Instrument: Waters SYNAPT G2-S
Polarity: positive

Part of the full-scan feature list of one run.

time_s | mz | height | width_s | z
649 | 643.247 | 3.1e2 | 26 | -
649 | 253.114 | 3.1e2 | 19 | -
649 | 286.305 | 2.5e2 | 7 | -
649 | 799.236 | 2.4e2 | 40 | -
649 | 138.053 | 2.3e2 | 40 | -
649 | 705.602 | 2.2e2 | 8 | -
650 | 723.648 | 4.3e2 | 20 | -
650 | 268.259 | 3.9e2 | 23 | -
650 | 313.134 | 3.8e2 | 24 | -
650 | 433.175 | 3.1e2 | 8 | -
650 | 185.077 | 3.0e2 | 11 | -
650 | 387.092 | 2.9e2 | 4 | -
650 | 399.351 | 2.7e2 | 17 | -
650 | 182.984 | 2.6e2 | 12 | -
650 | 236.925 | 2.4e2 | 32 | -
650 | 472.178 | 2.4e2 | 23 | -
650 | 403.146 | 2.2e2 | 11 | -
651 | 316.081 | 5.1e2 | 13 | -
651 | 230.244 | 4.8e2 | 36 | -
651 | 403.094 | 4.4e2 | 14 | -
651 | 457.152 | 3.5e2 | 13 | -
651 | 266.115 | 2.8e2 | 38 | -
651 | 544.163 | 2.7e2 | 10 | -
651 | 528.507 | 2.4e2 | 21 | -
651 | 404.093 | 2.2e2 | 10 | -
651 | 701.304 | 2.2e2 | 16 | -
651 | 724.323 | 2.2e2 | 16 | -
651 | 763.213 | 2.1e2 | 11 | -
652 | 180.100 | 5.0e2 | 17 | -
652 | 373.135 | 4.9e2 | 8 | -
652 | 350.105 | 4.8e2 | 18 | -
652 | 408.173 | 4.2e2 | 20 | -
652 | 376.090 | 3.1e2 | 6 | -
652 | 363.157 | 3.0e2 | 14 | -
652 | 374.335 | 2.5e2 | 37 | -
652 | 526.426 | 2.2e2 | 10 | -
653 | 281.046 | 5.0e2 | 14 | -
653 | 643.250 | 4.6e2 | 46 | -
653 | 402.118 | 3.7e2 | 41 | -
653 | 439.166 | 3.4e2 | 10 | -
653 | 360.082 | 3.2e2 | 42 | -
653 | 156.063 | 2.7e2 | 11 | -
653 | 328.352 | 2.6e2 | 45 | -
653 | 229.046 | 2.5e2 | 7 | -
653 | 210.108 | 2.3e2 | 17 | -
654 | 348.320 | 5.1e2 | 37 | -
654 | 186.056 | 3.4e2 | 8 | -
654 | 104.069 | 3.0e2 | 39 | -
654 | 550.618 | 2.9e2 | 16 | -
654 | 210.071 | 2.8e2 | 34 | -
654 | 745.255 | 2.8e2 | 60 | -
654 | 482.397 | 2.4e2 | 22 | -
654 | 419.117 | 2.2e2 | 9 | -
654 | 447.132 | 2.1e2 | 8 | -
655 | 739.616 | 4.6e2 | 27 | -
655 | 324.180 | 3.1e2 | 14 | -
655 | 573.179 | 2.9e2 | 14 | -
655 | 763.199 | 2.7e2 | 7 | -
655 | 304.080 | 2.5e2 | 10 | -
655 | 322.162 | 2.2e2 | 23 | -
656 | 688.181 | 3.7e2 | 8 | -
656 | 707.584 | 2.7e2 | 43 | -
656 | 102.054 | 2.2e2 | 17 | -
657 | 326.373 | 5.1e2 | 21 | -
657 | 778.647 | 4.1e2 | 9 | 2
657 | 501.186 | 3.0e2 | 8 | -
657 | 393.242 | 2.4e2 | 57 | -
657 | 364.135 | 2.2e2 | 20 | -
657 | 744.546 | 2.2e2 | 27 | -
658 | 234.904 | 4.2e2 | 54 | -
658 | 752.626 | 4.1e2 | 32 | -
658 | 693.598 | 3.6e2 | 58 | -
658 | 415.146 | 3.5e2 | 60 | -
658 | 643.245 | 3.1e2 | 7 | -
658 | 227.107 | 3.0e2 | 53 | -
658 | 638.295 | 3.0e2 | 23 | -
658 | 401.210 | 3.0e2 | 49 | -
658 | 402.405 | 3.0e2 | 12 | -
658 | 376.351 | 2.8e2 | 39 | -
658 | 400.134 | 2.8e2 | 17 | -
658 | 677.572 | 2.6e2 | 11 | -
658 | 766.635 | 2.5e2 | 49 | -
658 | 208.093 | 2.5e2 | 26 | -
658 | 128.069 | 2.4e2 | 32 | -
659 | 186.055 | 4.1e2 | 72 | -
659 | 285.330 | 4.0e2 | 34 | -
659 | 330.094 | 3.9e2 | 13 | -
659 | 378.189 | 3.5e2 | 9 | -
659 | 112.048 | 3.4e2 | 9 | -
659 | 261.073 | 3.2e2 | 18 | -
659 | 190.141 | 3.1e2 | 14 | -
659 | 341.012 | 2.9e2 | 30 | -
659 | 724.332 | 2.8e2 | 14 | -
659 | 238.124 | 2.7e2 | 7 | -
659 | 199.178 | 2.7e2 | 7 | -
659 | 831.290 | 2.5e2 | 22 | -
659 | 815.322 | 2.3e2 | 14 | -
660 | 194.076 | 4.4e2 | 12 | -
660 | 122.079 | 3.7e2 | 33 | -
660 | 324.177 | 3.4e2 | 15 | -
660 | 172.040 | 2.6e2 | 17 | -
660 | 343.290 | 2.5e2 | 23 | -
660 | 144.099 | 2.1e2 | 13 | -
661 | 659.220 | 4.6e2 | 13 | -
661 | 230.136 | 3.2e2 | 20 | -
661 | 613.169 | 2.3e2 | 6 | -
661 | 168.065 | 2.1e2 | 32 | -
663 | 344.108 | 3.9e2 | 23 | -
663 | 132.100 | 3.7e2 | 44 | -
663 | 414.161 | 3.4e2 | 36 | -
663 | 335.336 | 3.4e2 | 15 | -
663 | 517.162 | 2.7e2 | 95 | -
663 | 449.193 | 2.1e2 | 18 | -
664 | 126.053 | 3.2e2 | 49 | -
664 | 361.135 | 2.6e2 | 15 | -
665 | 692.592 | 4.5e2 | 30 | -
665 | 778.638 | 4.3e2 | 24 | -
665 | 152.054 | 3.5e2 | 16 | -
665 | 373.131 | 3.5e2 | 8 | -
665 | 810.364 | 3.2e2 | 58 | -
665 | 163.073 | 2.4e2 | 11 | -
665 | 226.141 | 2.3e2 | 8 | -
665 | 363.366 | 2.2e2 | 9 | -
666 | 304.056 | 5.0e2 | 25 | -
666 | 573.187 | 4.9e2 | 10 | -
666 | 346.305 | 4.9e2 | 11 | -
666 | 432.173 | 4.3e2 | 16 | -
666 | 324.144 | 4.0e2 | 9 | -
666 | 570.446 | 3.4e2 | 17 | -
666 | 253.143 | 3.0e2 | 34 | -
666 | 170.126 | 2.8e2 | 28 | -
666 | 403.115 | 2.8e2 | 5 | -
667 | 376.094 | 5.3e2 | 29 | -
667 | 295.125 | 5.2e2 | 25 | -
667 | 237.149 | 4.4e2 | 19 | -
667 | 447.131 | 3.8e2 | 31 | -
667 | 296.290 | 3.4e2 | 15 | -
667 | 332.181 | 3.0e2 | 19 | -
667 | 199.105 | 3.0e2 | 28 | -
667 | 544.167 | 2.4e2 | 13 | -
667 | 837.223 | 2.4e2 | 22 | -
667 | 366.402 | 2.1e2 | 8 | -
668 | 330.092 | 3.6e2 | 20 | -
668 | 269.101 | 2.8e2 | 6 | -
668 | 308.181 | 2.6e2 | 24 | -
668 | 309.160 | 2.1e2 | 13 | -
669 | 457.154 | 4.6e2 | 17 | -
669 | 403.092 | 3.6e2 | 27 | -
669 | 417.100 | 3.3e2 | 21 | -
669 | 431.156 | 3.0e2 | 34 | -
669 | 238.125 | 2.6e2 | 27 | -
669 | 644.481 | 2.3e2 | 12 | -
670 | 836.227 | 4.0e2 | 13 | -
670 | 667.578 | 3.7e2 | 31 | -
670 | 306.302 | 3.2e2 | 28 | -
670 | 386.148 | 2.7e2 | 6 | -
670 | 413.257 | 2.6e2 | 14 | -
670 | 377.087 | 2.6e2 | 7 | -
670 | 613.171 | 2.5e2 | 7 | -
670 | 289.085 | 2.3e2 | 16 | -
671 | 337.137 | 4.9e2 | 30 | -
671 | 350.106 | 4.8e2 | 10 | -
671 | 724.329 | 3.8e2 | 12 | -
671 | 317.080 | 3.8e2 | 30 | -
671 | 573.183 | 3.2e2 | 5 | -
671 | 638.293 | 2.6e2 | 19 | -
671 | 232.064 | 2.4e2 | 20 | -
671 | 403.142 | 2.2e2 | 17 | -
672 | 305.040 | 5.2e2 | 17 | -
672 | 778.647 | 4.2e2 | 18 | 1
672 | 116.069 | 3.8e2 | 24 | -
672 | 501.190 | 3.0e2 | 14 | -
672 | 470.129 | 2.3e2 | 25 | -
672 | 419.114 | 2.2e2 | 13 | -
673 | 278.099 | 3.6e2 | 39 | -
673 | 319.123 | 3.3e2 | 28 | -
673 | 185.077 | 2.8e2 | 10 | -
673 | 346.340 | 2.5e2 | 16 | -
674 | 696.620 | 3.9e2 | 36 | -
674 | 175.116 | 2.9e2 | 38 | -
674 | 166.083 | 2.7e2 | 38 | -
674 | 299.146 | 2.6e2 | 32 | -
674 | 799.237 | 2.1e2 | 15 | -
675 | 209.151 | 4.4e2 | 44 | -
675 | 346.066 | 3.9e2 | 40 | -
675 | 278.096 | 3.8e2 | 26 | -
675 | 792.666 | 3.3e2 | 11 | -
675 | 506.270 | 2.9e2 | 42 | -
675 | 352.122 | 2.5e2 | 12 | -
675 | 448.127 | 2.5e2 | 11 | -
675 | 338.157 | 2.1e2 | 13 | -
676 | 473.127 | 5.4e2 | 25 | -
676 | 403.097 | 3.9e2 | 11 | -
676 | 269.104 | 3.6e2 | 4 | -
676 | 723.651 | 3.3e2 | 16 | -
676 | 729.281 | 3.2e2 | 48 | -
677 | 277.119 | 3.0e2 | 24 | -
677 | 311.164 | 2.4e2 | 21 | -
677 | 259.056 | 2.3e2 | 31 | -
677 | 130.048 | 2.2e2 | 25 | -
677 | 400.134 | 2.2e2 | 8 | -
677 | 192.886 | 2.1e2 | 8 | -
679 | 194.114 | 4.8e2 | 46 | -
679 | 692.584 | 4.4e2 | 6 | -
679 | 468.382 | 3.2e2 | 5 | -
680 | 681.569 | 5.2e2 | 18 | -
680 | 332.109 | 3.2e2 | 35 | -
680 | 322.163 | 3.1e2 | 7 | -
680 | 283.125 | 3.0e2 | 19 | -
680 | 612.184 | 2.8e2 | 10 | -
681 | 836.223 | 4.6e2 | 15 | -
681 | 613.175 | 4.0e2 | 9 | -
681 | 194.077 | 3.9e2 | 17 | -
681 | 354.280 | 3.6e2 | 7 | -
681 | 512.408 | 3.2e2 | 35 | -
681 | 526.422 | 3.0e2 | 18 | -
681 | 772.342 | 2.7e2 | 10 | -
682 | 302.097 | 3.3e2 | 26 | -
682 | 181.166 | 3.0e2 | 11 | -
682 | 328.352 | 2.9e2 | 14 | -
682 | 706.330 | 2.2e2 | 7 | -
682 | 454.152 | 2.1e2 | 15 | -
683 | 190.104 | 3.6e2 | 54 | -
683 | 229.047 | 3.3e2 | 22 | -
683 | 704.392 | 3.2e2 | 15 | 2
686 | 171.146 | 3.2e2 | 47 | -
686 | 652.564 | 2.6e2 | 7 | -
686 | 837.221 | 2.4e2 | 8 | -
686 | 399.352 | 2.1e2 | 9 | -
687 | 189.085 | 4.8e2 | 30 | -
687 | 344.109 | 3.0e2 | 40 | -
687 | 227.106 | 2.4e2 | 18 | -
688 | 666.580 | 5.4e2 | 8 | -
688 | 643.254 | 3.0e2 | 15 | -
688 | 217.103 | 2.8e2 | 16 | -
688 | 600.460 | 2.6e2 | 48 | -
689 | 403.143 | 2.3e2 | 23 | -
689 | 404.092 | 2.2e2 | 22 | -
689 | 516.532 | 2.1e2 | 6 | -
692 | 765.638 | 5.0e2 | 9 | -
692 | 316.082 | 4.6e2 | 17 | -
692 | 346.307 | 2.3e2 | 13 | -
693 | 324.142 | 2.9e2 | 26 | -
693 | 363.158 | 2.4e2 | 11 | -
694 | 762.206 | 5.5e2 | 46 | -
694 | 778.636 | 3.1e2 | 13 | -
694 | 232.065 | 2.8e2 | 6 | -
694 | 104.106 | 2.1e2 | 10 | -
695 | 224.094 | 5.3e2 | 9 | -
695 | 387.093 | 3.1e2 | 10 | -
695 | 332.183 | 2.8e2 | 23 | -
695 | 184.090 | 2.6e2 | 12 | -
695 | 724.330 | 2.3e2 | 24 | -
695 | 831.292 | 2.3e2 | 49 | -
696 | 269.298 | 3.3e2 | 23 | -
696 | 376.352 | 2.9e2 | 37 | -
696 | 266.115 | 2.3e2 | 43 | -
696 | 335.333 | 2.1e2 | 9 | -
697 | 403.095 | 3.8e2 | 27 | -
697 | 268.260 | 2.5e2 | 45 | -
697 | 799.235 | 2.3e2 | 24 | -
697 | 387.123 | 2.1e2 | 7 | -
698 | 377.090 | 4.2e2 | 21 | -
698 | 103.954 | 3.1e2 | 7 | -
698 | 638.294 | 2.8e2 | 17 | -
698 | 374.332 | 2.8e2 | 14 | -
698 | 312.152 | 2.6e2 | 9 | -
698 | 810.366 | 2.4e2 | 30 | -
698 | 217.101 | 2.1e2 | 4 | -
699 | 723.645 | 3.1e2 | 23 | -
699 | 199.178 | 2.8e2 | 26 | -
700 | 793.660 | 3.1e2 | 16 | -
700 | 659.223 | 3.0e2 | 37 | -
700 | 739.620 | 2.7e2 | 20 | -
700 | 763.210 | 2.4e2 | 4 | -
700 | 332.880 | 2.3e2 | 11 | -
701 | 335.337 | 3.3e2 | 30 | -
701 | 696.622 | 2.7e2 | 19 | -
701 | 414.160 | 2.1e2 | 6 | -
702 | 651.560 | 4.9e2 | 8 | -
702 | 111.090 | 4.5e2 | 15 | -
702 | 472.178 | 2.2e2 | 18 | -
705 | 512.406 | 2.2e2 | 16 | -
706 | 652.559 | 2.4e2 | 51 | -
706 | 792.652 | 2.4e2 | 12 | -
706 | 374.336 | 2.3e2 | 24 | -
706 | 544.162 | 2.1e2 | 34 | -
707 | 318.074 | 3.1e2 | 18 | -
708 | 688.193 | 3.6e2 | 12 | -
708 | 306.302 | 3.6e2 | 58 | -
708 | 258.275 | 3.6e2 | 22 | -
708 | 681.571 | 3.0e2 | 10 | -
708 | 417.102 | 2.9e2 | 27 | -
708 | 400.133 | 2.8e2 | 10 | -
708 | 253.144 | 2.7e2 | 16 | -
708 | 346.124 | 2.3e2 | 9 | -
708 | 431.159 | 2.3e2 | 26 | -
708 | 526.425 | 2.2e2 | 5 | -
708 | 317.078 | 2.2e2 | 32 | -
709 | 738.616 | 4.5e2 | 12 | -
709 | 311.129 | 2.1e2 | 7 | -
710 | 764.638 | 5.0e2 | 8 | -
711 | 836.226 | 4.0e2 | 24 | -
711 | 328.352 | 2.6e2 | 6 | -
714 | 778.654 | 4.1e2 | 12 | -
714 | 312.150 | 2.9e2 | 24 | -
714 | 414.165 | 2.8e2 | 10 | -
714 | 354.279 | 2.4e2 | 9 | -
714 | 190.141 | 2.1e2 | 11 | -
716 | 302.099 | 4.6e2 | 33 | -
716 | 224.088 | 4.2e2 | 12 | -
716 | 326.372 | 2.8e2 | 21 | -
716 | 482.397 | 2.4e2 | 46 | -
716 | 659.229 | 2.2e2 | 13 | -
717 | 762.215 | 4.6e2 | 7 | -
717 | 376.096 | 4.3e2 | 16 | -
718 | 132.100 | 3.3e2 | 7 | -
719 | 180.100 | 3.0e2 | 9 | -
719 | 401.211 | 2.6e2 | 10 | -
719 | 335.335 | 2.6e2 | 8 | -
719 | 724.330 | 2.3e2 | 14 | -
720 | 175.117 | 2.8e2 | 5 | -
720 | 696.620 | 2.8e2 | 15 | -
721 | 324.178 | 2.4e2 | 4 | -
721 | 752.635 | 2.2e2 | 15 | -
722 | 739.612 | 3.6e2 | 15 | -
722 | 278.099 | 2.9e2 | 13 | -
723 | 695.619 | 4.5e2 | 20 | -
723 | 404.092 | 2.8e2 | 18 | -
723 | 793.664 | 2.6e2 | 10 | -
723 | 290.069 | 2.5e2 | 12 | -
723 | 152.069 | 2.3e2 | 40 | -
723 | 346.069 | 2.2e2 | 5 | -
724 | 328.353 | 2.9e2 | 14 | -
725 | 194.150 | 3.5e2 | 20 | -
725 | 302.101 | 3.4e2 | 11 | -
726 | 761.194 | 5.2e2 | 10 | -
726 | 360.120 | 5.2e2 | 16 | -
726 | 348.320 | 3.8e2 | 44 | -
726 | 386.144 | 3.1e2 | 20 | -
726 | 403.143 | 2.9e2 | 7 | -
726 | 346.126 | 2.6e2 | 8 | -
726 | 538.153 | 2.1e2 | 9 | -
728 | 643.247 | 4.3e2 | 8 | -
728 | 228.089 | 4.1e2 | 16 | -
728 | 126.053 | 2.9e2 | 41 | -
728 | 408.174 | 2.7e2 | 17 | -
728 | 299.145 | 2.6e2 | 37 | -
728 | 419.119 | 2.2e2 | 22 | -
729 | 557.214 | 4.0e2 | 48 | -
729 | 439.166 | 3.2e2 | 7 | -
729 | 104.069 | 2.4e2 | 29 | -
729 | 402.116 | 2.2e2 | 17 | -
733 | 834.213 | 5.2e2 | 6 | -
733 | 335.337 | 2.6e2 | 10 | -
734 | 254.098 | 3.1e2 | 12 | -
734 | 471.182 | 2.9e2 | 10 | -
734 | 199.178 | 2.7e2 | 11 | -
734 | 600.458 | 2.4e2 | 38 | -
735 | 118.085 | 3.7e2 | 24 | -
735 | 346.128 | 3.0e2 | 15 | -
736 | 792.659 | 3.5e2 | 14 | -
736 | 762.218 | 2.7e2 | 8 | -
736 | 324.179 | 2.5e2 | 22 | -
737 | 360.083 | 3.1e2 | 41 | -
737 | 326.374 | 3.0e2 | 14 | -
737 | 403.093 | 2.9e2 | 7 | -
737 | 361.123 | 2.4e2 | 11 | -
738 | 778.644 | 4.4e2 | 16 | 1
738 | 318.073 | 2.5e2 | 14 | -
739 | 752.627 | 3.4e2 | 17 | 1
740 | 226.180 | 5.3e2 | 10 | -
740 | 171.146 | 4.4e2 | 6 | -
740 | 316.084 | 3.9e2 | 14 | -
740 | 295.126 | 3.4e2 | 17 | -
742 | 688.195 | 3.6e2 | 6 | -
744 | 224.090 | 5.0e2 | 22 | -
744 | 287.088 | 4.6e2 | 20 | -
744 | 526.424 | 4.3e2 | 12 | -
744 | 695.613 | 3.5e2 | 10 | -
744 | 335.337 | 2.4e2 | 7 | -
744 | 232.066 | 2.3e2 | 14 | -
744 | 402.402 | 2.2e2 | 6 | -
745 | 835.219 | 4.8e2 | 10 | -
745 | 692.590 | 3.5e2 | 8 | -
745 | 556.434 | 2.8e2 | 13 | -
745 | 344.106 | 2.7e2 | 7 | -
746 | 402.120 | 3.2e2 | 13 | -
746 | 128.069 | 2.8e2 | 8 | -
747 | 304.058 | 4.4e2 | 17 | -
747 | 253.143 | 3.9e2 | 12 | -
747 | 487.150 | 3.6e2 | 16 | -
747 | 681.569 | 3.6e2 | 14 | -
748 | 691.593 | 3.7e2 | 8 | -
748 | 330.093 | 3.5e2 | 43 | -
748 | 745.259 | 3.4e2 | 9 | -
748 | 387.119 | 3.0e2 | 8 | -
749 | 180.101 | 2.9e2 | 16 | -
750 | 355.067 | 3.0e2 | 18 | -
751 | 346.067 | 3.3e2 | 13 | -
